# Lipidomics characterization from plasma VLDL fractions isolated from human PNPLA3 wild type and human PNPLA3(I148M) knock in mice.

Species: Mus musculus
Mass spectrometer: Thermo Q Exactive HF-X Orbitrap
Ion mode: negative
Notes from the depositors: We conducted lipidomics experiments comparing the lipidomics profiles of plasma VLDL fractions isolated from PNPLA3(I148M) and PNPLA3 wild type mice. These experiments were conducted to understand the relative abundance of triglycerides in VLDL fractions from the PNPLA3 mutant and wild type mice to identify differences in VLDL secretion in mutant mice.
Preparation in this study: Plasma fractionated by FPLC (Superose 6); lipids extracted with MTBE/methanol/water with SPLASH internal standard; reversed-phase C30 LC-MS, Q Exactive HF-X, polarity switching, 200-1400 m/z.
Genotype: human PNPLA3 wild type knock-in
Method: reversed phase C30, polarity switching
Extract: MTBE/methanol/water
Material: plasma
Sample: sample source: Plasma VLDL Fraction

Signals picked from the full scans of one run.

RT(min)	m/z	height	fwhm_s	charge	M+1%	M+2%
12.09	385.1347	7.9e4	6	-	-	-
12.11	1054.5238	1.2e5	14	-	-	-
12.11	344.0909	7.6e4	15	-	-	-
12.12	457.1676	9.3e4	10	-	-	-
12.12	315.0821	8.8e4	11	-	-	-
12.14	534.9305	1.3e5	89	-	-	-
12.14	438.9494	8.1e4	14	-	-	-
12.15	472.9361	3.0e5	57	-	-	-
12.15	987.5403	1.8e5	12	-	-	-
12.15	727.6015	1.3e5	10	-	-	-
12.15	852.9642	1.3e5	13	-	-	-
12.15	397.3691	8.7e4	51	-	-	-
12.17	933.5746	3.0e5	9	1	47	-
12.17	760.5595	1.5e5	8	-	-	-
12.17	424.9338	1.2e5	20	-	-	-
12.17	964.5411	1.2e5	10	-	-	-
12.17	602.8523	1.1e5	43	-	-	-
12.17	425.4006	8.9e4	13	-	-	-
12.17	426.9307	8.6e4	7	-	-	-
12.18	687.5430	2.6e5	10	1	45	-
12.18	851.4694	2.5e5	7	-	-	-
12.18	224.8303	1.5e5	25	-	-	-
12.18	455.4110	1.4e5	12	-	-	-
12.18	852.0138	1.2e5	7	-	-	-
12.18	257.1256	1.1e5	17	-	-	-
12.18	243.1172	1.0e5	8	-	-	-
12.18	1001.5612	9.7e4	9	-	-	-
12.18	467.4475	9.3e4	10	-	-	-
12.20	212.8975	2.6e5	9	-	-	-
12.20	850.1108	2.3e5	10	1	51	-
12.20	980.5202	2.2e5	11	1	41	-
12.20	701.5852	1.8e5	7	1	29	-
12.20	851.4878	1.8e5	5	-	-	-
12.20	851.0345	1.7e5	10	-	-	-
12.20	242.1765	1.1e5	117	-	-	-
12.20	471.9427	1.1e5	16	-	-	-
12.21	986.5377	3.0e5	16	-	-	-
12.21	840.5335	2.2e5	11	1	62	62
12.21	851.6426	2.0e5	4	-	-	-
12.21	422.9367	1.2e5	15	-	-	-
12.21	247.7955	7.4e4	11	-	-	-
12.23	753.5431	1.9e5	10	1	55	-
12.23	453.4321	1.3e5	13	-	-	-
12.23	690.9558	1.1e5	17	-	-	-
12.23	219.0983	1.0e5	18	-	-	-
12.24	883.5373	1.9e5	8	-	-	-
12.24	462.8890	9.8e4	11	-	-	-
12.24	436.9782	8.7e4	6	-	-	-
12.25	877.5302	8.2e4	7	-	-	-
12.25	436.9522	7.6e4	12	-	-	-
12.27	688.9585	2.1e5	16	-	-	-
12.27	750.5312	1.8e5	10	-	-	-
12.27	885.5508	1.3e5	6	-	-	-
12.27	248.7295	1.2e5	21	-	-	-
12.27	434.9806	1.0e5	13	-	-	-
12.27	483.9611	9.5e4	16	-	-	-
12.27	219.1445	9.2e4	8	-	-	-
12.27	488.9488	7.8e4	9	-	-	-
12.27	476.9049	7.7e4	7	-	-	-
12.28	500.9065	3.4e5	57	-	-	-
12.28	466.9448	3.3e5	45	-	-	-
12.28	253.1446	2.2e5	59	-	-	-
12.28	294.1795	1.5e5	50	-	-	-
12.28	474.9331	1.2e5	38	-	-	-
12.28	468.9162	1.1e5	20	-	-	-
12.28	249.1167	1.0e5	59	-	-	-
12.28	219.1499	8.0e4	11	-	-	-
12.30	460.8920	2.2e5	48	-	-	-
12.30	1027.2550	1.5e5	4	-	-	-
12.30	448.9965	9.6e4	5	-	-	-
12.30	587.8417	8.3e4	9	-	-	-
12.31	944.5653	2.9e5	9	1	64	-
12.31	1025.2541	1.3e5	5	1	95	-
12.31	469.9457	1.2e5	7	-	-	-
12.31	521.9165	1.1e5	57	-	-	-
12.31	243.1174	8.1e4	4	-	-	-
12.33	506.8719	2.5e5	32	3	51	-
12.33	472.9106	2.0e5	41	-	-	-
12.33	519.9197	1.7e5	39	-	-	-
12.33	781.6331	1.7e5	11	-	-	-
12.33	564.8956	1.7e5	17	-	-	-
12.33	510.8911	9.0e4	13	-	-	-
12.33	1012.5519	8.8e4	6	-	-	-
12.33	244.1067	8.7e4	17	-	-	-
12.33	544.8277	8.1e4	13	-	-	-
12.34	490.8589	2.3e5	49	-	-	-
12.34	508.8691	2.0e5	20	-	-	-
12.34	505.9037	1.6e5	48	-	-	-
12.34	399.1500	1.4e5	15	-	-	-
12.34	526.8171	1.3e5	54	-	-	-
12.34	262.1238	9.4e4	10	-	-	-
12.36	367.1353	3.3e5	13	-	-	-
12.36	346.8722	3.0e5	11	-	-	-
12.36	473.2837	2.1e5	6	-	-	-
12.36	348.8699	2.1e5	11	-	-	-
12.36	398.1297	1.9e5	10	-	-	-
12.36	344.1190	1.8e5	8	-	-	-
12.36	355.1243	1.5e5	10	-	-	-
12.36	722.6173	1.5e5	6	-	-	-
12.36	836.5837	1.4e5	9	-	-	-
12.36	236.1055	1.2e5	55	-	-	-
12.36	226.9656	1.2e5	13	-	-	-
12.36	538.8378	1.1e5	44	-	-	-
12.36	313.1135	1.1e5	12	-	-	-
12.36	544.8525	9.9e4	38	-	-	-
12.36	413.1658	9.3e4	8	-	-	-
12.36	316.0775	8.8e4	10	-	-	-
12.37	429.1358	3.2e5	8	-	-	-
12.37	415.1569	2.1e5	8	-	-	-
12.37	356.1444	2.0e5	11	-	-	-
12.37	356.1194	1.8e5	11	-	-	-
12.37	401.1414	1.7e5	9	-	-	-
12.37	469.1673	1.7e5	7	-	-	-
12.37	850.6342	1.6e5	7	1	85	-
12.37	421.1096	1.6e5	9	-	-	-
12.37	285.9090	1.4e5	17	-	-	-
12.37	441.1722	1.4e5	8	-	-	-
12.37	481.3330	1.1e5	12	-	-	-
12.37	241.0946	1.1e5	14	-	-	-
12.37	439.1564	1.1e5	4	-	-	-
12.37	524.8201	9.5e4	26	-	-	-
12.37	558.8685	9.1e4	54	-	-	-
12.37	407.1456	9.0e4	6	-	-	-
12.37	385.1468	9.0e4	6	-	-	-
12.37	310.9313	8.5e4	14	-	-	-
12.37	300.1319	8.4e4	11	-	-	-
12.37	381.1506	8.1e4	13	-	-	-
12.37	239.9026	8.0e4	5	-	-	-
12.39	471.1464	3.5e5	8	-	-	-
12.39	871.5365	3.4e5	7	1	71	-
12.39	204.9700	2.9e5	8	-	-	-
12.39	699.6196	2.7e5	5	1	43	35
12.39	201.0989	2.6e5	11	-	-	-
12.39	384.1142	2.5e5	6	-	-	-
12.39	301.0770	2.3e5	8	-	-	-
12.39	263.9854	2.3e5	10	-	-	-
12.39	425.1411	2.2e5	7	-	-	-
12.39	257.9393	1.9e5	9	-	-	-
12.39	375.1524	1.8e5	7	-	-	-
12.39	811.5832	1.7e5	8	-	-	-
12.39	311.0977	1.6e5	9	-	-	-
12.39	411.1618	1.6e5	10	-	-	-
12.39	850.6211	1.5e5	5	-	-	-
12.39	715.6143	1.5e5	9	1	47	-
12.39	231.1100	1.4e5	10	-	-	-
12.39	843.5944	1.4e5	3	-	-	-
12.39	812.6284	1.3e5	7	-	-	-
12.39	429.1725	1.3e5	7	-	-	-
12.39	375.1643	1.3e5	18	-	-	-
12.39	815.6511	1.3e5	4	-	-	-
12.39	220.9701	1.2e5	5	-	-	-
12.39	412.1091	1.2e5	10	-	-	-
12.39	397.1460	1.1e5	9	-	-	-
12.39	401.1286	1.1e5	10	-	-	-
12.39	413.1408	1.1e5	8	-	-	-
12.39	315.1430	1.0e5	5	-	-	-
12.39	361.1485	9.2e4	5	-	-	-
12.39	304.1265	8.8e4	11	-	-	-
12.39	290.1110	8.8e4	5	-	-	-
12.39	317.1083	8.2e4	7	-	-	-
12.39	483.1464	7.9e4	8	-	-	-
12.39	849.6158	7.7e4	8	-	-	-
12.39	377.1350	7.6e4	4	-	-	-
12.39	347.1579	7.5e4	4	-	-	-
12.40	327.0926	3.1e5	10	-	-	-
12.40	769.5721	3.1e5	6	1	61	-
12.40	264.9344	2.9e5	8	-	-	-
12.40	300.0817	2.8e5	11	-	-	-
12.40	762.6023	2.8e5	5	-	-	-
12.40	278.1107	2.7e5	7	-	-	-
12.40	292.0905	2.6e5	6	-	-	-
12.40	763.6049	2.2e5	4	-	-	-
12.40	301.1146	2.2e5	7	-	-	-
12.40	342.0536	2.1e5	11	-	-	-
12.40	356.9814	2.0e5	11	-	-	-
12.40	253.0888	2.0e5	6	-	-	-
12.40	385.1346	2.0e5	12	-	-	-
12.40	453.1359	1.7e5	9	-	-	-
12.40	357.2230	1.6e5	14	-	-	-
12.40	329.1583	1.5e5	5	-	-	-
12.40	795.5893	1.4e5	7	-	-	-
12.40	727.6435	1.4e5	5	-	-	-
12.40	428.1596	1.3e5	5	-	-	-
12.40	237.0759	1.3e5	8	-	-	-
12.40	258.1213	1.2e5	4	-	-	-
12.40	428.1408	1.2e5	7	-	-	-
12.40	393.1149	1.2e5	7	-	-	-
12.40	301.0405	1.2e5	7	-	-	-
12.40	426.1246	1.2e5	7	-	-	-
12.40	387.1143	1.1e5	11	-	-	-
12.40	598.8573	1.0e5	24	-	-	-
12.40	370.1349	1.0e5	10	-	-	-
12.40	393.1301	1.0e5	7	-	-	-
12.40	351.1194	9.3e4	3	-	-	-
12.40	291.0869	9.1e4	4	-	-	-
12.40	829.5920	8.8e4	4	-	-	-
12.40	389.1794	7.6e4	8	-	-	-
12.40	277.0715	7.6e4	10	-	-	-
12.40	344.0726	7.2e4	5	-	-	-
12.42	413.0908	3.2e5	10	-	-	-
